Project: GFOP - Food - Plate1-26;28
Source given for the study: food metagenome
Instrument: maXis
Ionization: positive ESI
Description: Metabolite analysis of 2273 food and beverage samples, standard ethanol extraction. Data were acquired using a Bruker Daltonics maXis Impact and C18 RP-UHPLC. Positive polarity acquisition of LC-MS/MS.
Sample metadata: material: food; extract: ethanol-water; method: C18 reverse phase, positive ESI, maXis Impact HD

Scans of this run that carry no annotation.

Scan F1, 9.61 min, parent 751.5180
strong (>30%): 148.9962 751.5193 184.0721 625.5118
medium (5-30%): 603.5301 626.5170 469.2652 749.5008 604.5355 623.4957 605.5350 748.5581
weak (<5%): 167.0059 627.5219

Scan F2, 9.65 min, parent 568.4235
strong (>30%): 145.0997 119.0850 173.1311 157.0995 133.1003 159.1154 209.1310 171.1154 185.1307 197.1308 568.4245 338.2579 147.1154 175.1466

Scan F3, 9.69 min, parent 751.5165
strong (>30%): 148.9961 751.5158 184.0715 625.5101 603.5295 626.5146
medium (5-30%): 469.2659 604.5328 627.5228 265.2517 749.5013
weak (<5%): 167.0066 605.5388 149.9998

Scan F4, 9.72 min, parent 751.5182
strong (>30%): 184.0716 148.9959 751.5173 625.5120 603.5278
medium (5-30%): 626.5140 469.2658 604.5338 605.5329
weak (<5%): 167.0063 265.2505 749.4921 470.2711 627.5146

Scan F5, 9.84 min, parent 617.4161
strong (>30%): 257.1515
medium (5-30%): 285.1465 317.1727 163.0380 258.1542 540.0021 557.3945 235.0941 165.0533 175.0739 247.0938 189.0892 205.0496 433.2717

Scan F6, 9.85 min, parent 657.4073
strong (>30%): 657.4070
weak (<5%): 347.1778 655.4520

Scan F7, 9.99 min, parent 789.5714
strong (>30%): 603.5312 604.5347 184.0720
medium (5-30%): 605.5369 265.2507 295.1505 307.1497 339.2862 183.0402 195.0015
weak (<5%): 185.0748 787.5291 786.5951 109.1009

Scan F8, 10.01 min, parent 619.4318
strong (>30%): 540.0024 257.1516 558.0128 477.9872
medium (5-30%): 317.1728 475.9909 455.9845 559.4116 393.9679 285.1458 413.9738 435.2864 415.9690 313.2498

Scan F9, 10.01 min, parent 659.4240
strong (>30%): 659.4238
weak (<5%): 93.0709 137.0578 657.5009 277.1791 657.4611

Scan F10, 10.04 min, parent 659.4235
strong (>30%): 659.4265
medium (5-30%): 657.4185 657.4713
weak (<5%): 163.0347 135.0440

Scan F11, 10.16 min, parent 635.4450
strong (>30%): 635.4441 633.4091
medium (5-30%): 533.4171
weak (<5%): 575.4235 557.4147 534.4261 175.1498 155.0847 632.4996 311.2929

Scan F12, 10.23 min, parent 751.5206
strong (>30%): 184.0722 148.9966 751.5201 625.5121
medium (5-30%): 603.5330 345.1649 626.5154 313.2723 469.2688 335.2560 347.1811 604.5360 675.4966
weak (<5%): 401.2652

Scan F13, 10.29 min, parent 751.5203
strong (>30%): 347.1810 148.9965 751.5204 184.0724
medium (5-30%): 625.5133 345.1654 195.0620 603.5310 348.1852 182.0540 626.5165 469.2663 604.5331 214.0436

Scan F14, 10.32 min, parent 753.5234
strong (>30%): 184.0720 345.1662 148.9967 751.5198 625.5131 264.1321 347.1814
medium (5-30%): 603.5316 753.5249 626.5162 182.0546 346.1682 221.0771 469.2678

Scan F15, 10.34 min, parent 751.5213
strong (>30%): 347.1812 148.9964 751.5210 625.5129 311.2559 184.0724 335.2563 345.1650
medium (5-30%): 603.5317 626.5181 604.5356 348.1850 264.1325 469.2681

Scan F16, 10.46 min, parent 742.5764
strong (>30%): 262.2513 601.5184 299.0613
medium (5-30%): 602.5184 263.2550 544.5062 359.0262 739.5422 562.5167 603.5312 280.2618 149.0446 415.0356 740.5564

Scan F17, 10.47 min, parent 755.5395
strong (>30%): 347.1810
medium (5-30%): 184.0723 195.0618 348.1844 182.0541 345.1664 755.5387 361.1967 148.9970 214.0440 349.1948 752.5228 753.5225 435.2698

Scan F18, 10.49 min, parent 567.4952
strong (>30%): 311.2570 313.2724 310.3104 282.2774
medium (5-30%): 549.4857 314.2762 312.2578 311.3127 550.4924 135.1166 327.3327 283.2803 237.2205 109.1003

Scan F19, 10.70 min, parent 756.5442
strong (>30%): 347.1805 184.0727
medium (5-30%): 348.1843 307.1503 753.5255 435.2703 756.5444 337.2733 305.1689 349.1932 319.1848
weak (<5%): 305.1324 311.2554 148.9966

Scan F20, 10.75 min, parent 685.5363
strong (>30%): 331.2612 685.5381
medium (5-30%): 332.2642 179.1418 337.2721 333.2755 405.2986 349.2706 303.2659
weak (<5%): 338.2745 423.3072 109.0999 406.2980 133.0984

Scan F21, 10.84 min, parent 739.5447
strong (>30%): 739.5444
medium (5-30%): 461.2874 601.5126 737.5256
weak (<5%): 613.4791 462.2914 551.4978 637.5228 679.5170 638.5134 280.2218 614.4798 184.0704

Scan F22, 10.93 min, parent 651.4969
strong (>30%): 519.3636 651.4968
medium (5-30%): 520.3665 649.4938 346.2698 648.5296 95.0865 521.3676 263.1229 317.2067
weak (<5%): 339.2862 347.2737 631.5011 121.1033

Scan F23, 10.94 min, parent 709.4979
strong (>30%): 709.4965 607.4691 608.4719
medium (5-30%): 706.5303 331.2213 609.4702 707.5375 437.2851 580.5297 705.5265
weak (<5%): 519.3636 277.2557 461.2898 416.3094

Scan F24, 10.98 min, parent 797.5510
strong (>30%): 347.1809
medium (5-30%): 182.0538 195.0618 348.1856 797.5486 622.5732 389.1932 349.1944 214.0447 435.2729 266.1484 280.2609 307.1475 262.2492

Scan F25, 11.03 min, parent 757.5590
strong (>30%): 184.0727 755.5391
medium (5-30%): 577.5196 347.1818 757.5536 339.2886 313.2725 307.1504 182.0534 195.0601 575.5045 185.0761
weak (<5%): 629.5450 348.1852

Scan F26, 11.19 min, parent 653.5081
strong (>30%): 653.5078
medium (5-30%): 650.5111 651.5140
weak (<5%): 319.2251 295.1500 609.4257 375.2480 610.4308 593.4954 575.4705 339.2840 95.0839 275.2322 147.1161

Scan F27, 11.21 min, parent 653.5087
strong (>30%): 653.5072
medium (5-30%): 650.5090
weak (<5%): 295.1468 651.5180 551.4747 593.4824 277.2484 594.4881 109.0996

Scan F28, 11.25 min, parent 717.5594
strong (>30%): 717.5602
medium (5-30%): 715.5453
weak (<5%): 573.4838 475.3030 462.2917 384.2833 574.4866 577.5180 403.2813 306.2765 714.5340 615.5298 253.0663 657.5443

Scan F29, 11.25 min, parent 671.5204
strong (>30%): 671.5176 669.5029
medium (5-30%): 277.2535 575.5023 511.4448 668.4958 321.2757 569.4887 570.4922 295.2617 278.2535 576.5004
weak (<5%): 512.4444 322.2780

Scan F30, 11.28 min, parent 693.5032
strong (>30%): 693.5020 691.5386
medium (5-30%): 691.4900 362.3051 561.3704 344.2934 562.3785 690.5278 575.5056 662.5501
weak (<5%): 360.2889 591.4706 678.6351 597.4774

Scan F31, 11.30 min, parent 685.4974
strong (>30%): 685.5018 583.4666 584.4684 683.5367 682.5461
medium (5-30%): 331.2252 386.3371 331.2553 437.2881 277.2549 629.3776

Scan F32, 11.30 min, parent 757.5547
strong (>30%): 757.5566
medium (5-30%): 184.0721 754.5332 347.1786 755.5392 697.5386
weak (<5%): 698.5387 655.5242 577.5149 148.9955 348.1851 339.2841 223.0598 496.3712

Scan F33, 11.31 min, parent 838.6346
strong (>30%): 838.6321
weak (<5%): 838.4844

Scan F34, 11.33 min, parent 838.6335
strong (>30%): 838.6327
weak (<5%): 265.0657

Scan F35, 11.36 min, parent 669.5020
strong (>30%): 669.5016
medium (5-30%): 567.4725 609.4828 568.4718 610.4895 311.2917
weak (<5%): 351.2460 667.4860 333.2397 575.5045 299.2363 382.3861 666.5087 381.3831

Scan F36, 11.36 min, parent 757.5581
strong (>30%): 757.5563
medium (5-30%): 184.0723 395.2736
weak (<5%): 577.5162 754.5284 697.5379 587.4619 148.9967 755.5425 655.5244 396.2753 496.3629 755.4721 754.6059

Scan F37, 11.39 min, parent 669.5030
strong (>30%): 669.5018 609.4807
medium (5-30%): 567.4734 311.2908 575.4978 648.6346 610.4902 667.4930 666.5406 666.5801 312.2908 667.5551 125.0186 333.2379

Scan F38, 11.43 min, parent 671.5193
strong (>30%): 671.5183
medium (5-30%): 611.4977 612.4993 351.2514
weak (<5%): 669.5051 575.4967 333.2370 361.2654 569.4868 570.4888 334.2421 668.5034 613.4826 125.0201

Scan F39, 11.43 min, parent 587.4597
strong (>30%): 587.4600
medium (5-30%): 558.0132 311.2496
weak (<5%): 585.5575

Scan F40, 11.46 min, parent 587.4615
strong (>30%): 587.4607 585.4438
medium (5-30%): 558.0141
weak (<5%): 311.2576

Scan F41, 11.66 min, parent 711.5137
strong (>30%): 711.5120 609.4814
medium (5-30%): 610.4839 333.2382 611.4891
weak (<5%): 125.0199 299.2335 640.4940 708.5740

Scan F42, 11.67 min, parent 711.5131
strong (>30%): 711.5118 609.4816 610.4852
medium (5-30%): 333.2369 611.4866
weak (<5%): 125.0196 299.2318 334.2422 640.4977 708.5499 652.5165

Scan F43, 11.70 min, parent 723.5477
strong (>30%): 723.5486 148.9955
medium (5-30%): 685.4316 720.5227 577.5161 599.4975 621.5164 721.5300 600.5012 721.5828 578.5200 622.5208 686.4349 601.5085

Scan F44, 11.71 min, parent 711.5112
strong (>30%): 611.4955
medium (5-30%): 612.5013 711.5117 609.4826 333.2388 403.2774 708.5500 652.5280 573.4800 653.5238 610.4847 709.5447 607.3793 551.3239

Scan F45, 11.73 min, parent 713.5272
strong (>30%): 713.5280 611.4973
medium (5-30%): 612.5012
weak (<5%): 333.2360 613.5041 125.0201 403.2760 710.5754 303.2640 321.2761 711.5126 301.2499

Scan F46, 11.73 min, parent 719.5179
strong (>30%): 719.5170
medium (5-30%): 357.2368 607.3857 551.3281 663.4492 495.2616
weak (<5%): 385.2682 358.2393 716.5364 608.3929 664.4521 619.4623 552.3291 439.1998

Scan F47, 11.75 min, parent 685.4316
strong (>30%): 685.4312

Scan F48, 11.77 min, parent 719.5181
strong (>30%): 551.3253 607.3880 495.2628 663.4493
medium (5-30%): 608.3931 552.3286 664.4522 496.2656 439.2006 719.5146
weak (<5%): 553.3325 440.2062 609.3950 497.2699

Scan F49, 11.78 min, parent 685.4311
strong (>30%): 685.4310
weak (<5%): 683.5556

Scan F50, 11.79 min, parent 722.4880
strong (>30%): 685.4316
medium (5-30%): 686.4350 551.3253 607.3872 495.2624 663.4490 552.3287 608.3893 664.4529
weak (<5%): 496.2651 439.1997 148.9960

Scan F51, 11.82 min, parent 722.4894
strong (>30%): 685.4312
medium (5-30%): 686.4349 148.9967 599.5000 551.3252 607.3876 719.5767 577.5127 719.5267 495.2622 663.4518 608.3878 720.5729
weak (<5%): 600.5023

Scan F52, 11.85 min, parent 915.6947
strong (>30%): 915.6990
medium (5-30%): 913.6785 319.2216 637.4809 751.5186
weak (<5%): 635.4590 752.5184 638.4799 747.4791 149.0005 636.4664 261.2204

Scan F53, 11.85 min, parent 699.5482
strong (>30%): 344.2932 697.5280
medium (5-30%): 699.5498 345.2992 357.2369 577.5181 576.5027 696.5377 599.4810
weak (<5%): 148.9967 311.2964 361.2681 337.2633 696.4450

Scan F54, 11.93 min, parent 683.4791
strong (>30%): 615.4917 616.4923
medium (5-30%): 495.2651 681.5436 90.9780 617.5043 680.5457
weak (<5%): 608.3855

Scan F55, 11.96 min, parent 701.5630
strong (>30%): 701.5641
medium (5-30%): 577.5186 699.5498 698.5632 339.2863 578.5347

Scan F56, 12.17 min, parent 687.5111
strong (>30%): 687.5142 585.4831 685.4304
medium (5-30%): 586.4850 333.2364 587.4895
weak (<5%): 685.5685 125.0220 684.5604 275.2307 616.5081 334.2351

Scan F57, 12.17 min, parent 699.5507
strong (>30%): 699.5502
medium (5-30%): 597.5164 598.5244 696.5488 697.5390
weak (<5%): 641.5189 599.5365 577.5133 639.5296 148.9938 597.4624 682.5680 115.9649

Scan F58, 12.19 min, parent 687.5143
strong (>30%): 687.5144 585.4835 685.4349 586.4869
medium (5-30%): 333.2375 125.0199 587.4921
weak (<5%): 685.5709 685.5300 617.4979

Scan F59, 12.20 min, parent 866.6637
strong (>30%): 866.6647
medium (5-30%): 593.2719 594.2769 592.2654 533.2534
weak (<5%): 863.4894 534.2547 595.2773 864.6587 864.4818

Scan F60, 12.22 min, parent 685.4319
strong (>30%): 685.4329 585.4817
medium (5-30%): 615.4936 683.5540 125.0206 682.5883 586.4903 682.5507 616.5089
weak (<5%): 333.2339

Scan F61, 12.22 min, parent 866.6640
strong (>30%): 866.6646
medium (5-30%): 593.2705
weak (<5%): 592.2665 533.2539 863.4884 594.2706 864.6436 863.6616

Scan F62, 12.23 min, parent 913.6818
strong (>30%): 913.6854
medium (5-30%): 317.2062 635.4615
weak (<5%): 637.4717 636.4564 909.7161 597.4860 910.7087 633.4418 774.5090 773.5054 911.7153 638.4697 619.4671

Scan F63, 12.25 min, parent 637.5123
strong (>30%): 637.5131
medium (5-30%): 283.2625
weak (<5%): 311.2892 635.5522 634.5172 123.0431

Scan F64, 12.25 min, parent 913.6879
strong (>30%): 913.6833
medium (5-30%): 317.2076 635.4586 633.4448
weak (<5%): 636.4646 911.7183 318.2114 637.4812 619.4687 909.7032 598.4933 597.4863 638.4712 910.7101

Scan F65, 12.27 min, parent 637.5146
strong (>30%): 637.5118
medium (5-30%): 635.5588 283.2617 311.2962
weak (<5%): 634.5238 123.0419

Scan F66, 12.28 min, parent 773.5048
strong (>30%): 773.5024
medium (5-30%): 771.4922 491.2496 327.2267 469.2676
weak (<5%): 470.2657 771.5934 603.5284 604.5400 467.2556 770.5952 702.5636 489.2305

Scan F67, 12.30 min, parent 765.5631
strong (>30%): 765.5612 663.5318
medium (5-30%): 664.5309 101.0717 665.5382 387.2875
weak (<5%): 762.5598 706.5762 125.0201 763.4709 403.2843 195.0023 763.5998 763.5236

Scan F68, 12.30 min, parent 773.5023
strong (>30%): 773.5038
medium (5-30%): 771.4863 491.2448 327.2279 469.2685
weak (<5%): 771.6016 770.6066 603.5392 170.9805 492.2531 435.2230

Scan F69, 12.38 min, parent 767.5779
strong (>30%): 767.5754
medium (5-30%): 665.5426 764.5829 666.5483 629.5095 765.5822 630.5082
weak (<5%): 387.2823 667.5511 403.2844 631.5117 469.2616 148.9959 491.2501

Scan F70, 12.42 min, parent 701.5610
strong (>30%): 701.5674
medium (5-30%): 699.5529 599.5405 680.6233 280.2646 577.5114 681.6160
weak (<5%): 600.5428 630.5144 346.3066 698.5252

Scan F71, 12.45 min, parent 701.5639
strong (>30%): 701.5677
medium (5-30%): 699.5519 698.5712 577.5148 600.5451
weak (<5%): 630.5206 280.2586 699.4749 599.5331 346.3045 598.5225 597.5123

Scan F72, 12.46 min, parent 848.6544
strong (>30%): 848.6550

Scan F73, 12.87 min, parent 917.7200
strong (>30%): 917.7203
medium (5-30%): 915.7028 321.2407 637.4818 639.4901
weak (<5%): 640.5028 638.4895 322.2383 619.4779 598.5009 597.4846 620.4728 263.2441 319.2237

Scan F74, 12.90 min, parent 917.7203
strong (>30%): 917.7202
medium (5-30%): 915.7015 321.2398 637.4822 639.4979
weak (<5%): 597.4853 638.4843 619.4623 640.5018 598.4872 319.2274 620.4823 148.9971 322.2433

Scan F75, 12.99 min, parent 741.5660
strong (>30%): 741.5662 639.5338
medium (5-30%): 640.5372 148.9985 678.6012 641.5483
weak (<5%): 123.0429 739.5808

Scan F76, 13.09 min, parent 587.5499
strong (>30%): 587.5491
